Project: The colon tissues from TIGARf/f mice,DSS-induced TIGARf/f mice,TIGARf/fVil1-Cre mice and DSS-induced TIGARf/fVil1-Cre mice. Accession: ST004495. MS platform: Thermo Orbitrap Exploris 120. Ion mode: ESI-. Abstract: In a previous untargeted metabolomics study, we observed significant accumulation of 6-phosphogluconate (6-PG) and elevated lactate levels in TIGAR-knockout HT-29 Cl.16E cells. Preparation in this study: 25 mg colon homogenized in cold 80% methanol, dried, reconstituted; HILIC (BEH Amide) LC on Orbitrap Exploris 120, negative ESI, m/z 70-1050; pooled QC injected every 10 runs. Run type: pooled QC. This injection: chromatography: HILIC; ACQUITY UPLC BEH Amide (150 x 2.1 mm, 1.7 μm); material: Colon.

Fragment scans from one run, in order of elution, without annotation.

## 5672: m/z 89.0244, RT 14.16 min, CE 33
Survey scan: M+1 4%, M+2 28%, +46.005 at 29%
peak_mz	int
89.0244	100
59.5162	5
58.9261	5
54.2895	5
50.2514	5

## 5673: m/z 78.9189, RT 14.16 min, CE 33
peak_mz	int
78.9189	100
72.5668	1
69.8392	1
65.7254	2

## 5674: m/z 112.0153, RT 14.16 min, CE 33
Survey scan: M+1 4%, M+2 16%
peak_mz	int
112.0151	100
68.9957	21

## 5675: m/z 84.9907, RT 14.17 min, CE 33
peak_mz	int
84.9907	100
57.9934	10

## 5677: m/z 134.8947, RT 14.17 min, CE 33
peak_mz	int
134.8945	100
118.9005	2
108.0314	6
108.0090	2
99.9257	3
93.0206	6
92.0252	5
68.9682	1
66.0098	16
65.9984	5

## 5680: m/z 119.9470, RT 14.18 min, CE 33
peak_mz	int
119.9468	21
93.0206	31
66.0097	4
61.9883	100

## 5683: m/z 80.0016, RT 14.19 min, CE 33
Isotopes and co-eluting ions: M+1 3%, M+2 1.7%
peak_mz	int
80.0015	100
69.8489	8
51.2550	8

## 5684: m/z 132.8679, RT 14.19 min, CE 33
peak_mz	int
133.0393	18
133.0269	20
133.0154	6
132.9292	5
132.9005	10
132.8678	100

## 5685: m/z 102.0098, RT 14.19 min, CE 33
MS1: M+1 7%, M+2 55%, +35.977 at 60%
peak_mz	int
102.0100	100
88.0187	24
61.9882	36
57.9935	28

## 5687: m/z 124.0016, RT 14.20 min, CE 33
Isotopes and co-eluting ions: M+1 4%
peak_mz	int
124.0010	100
59.0141	36
57.9839	19

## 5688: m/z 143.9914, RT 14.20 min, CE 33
peak_mz	int
143.9924	3
61.9884	100

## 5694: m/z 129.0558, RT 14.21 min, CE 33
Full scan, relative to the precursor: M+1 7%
peak_mz	int
129.0919	29
129.0559	100
129.0309	9
129.0194	8
128.9020	35
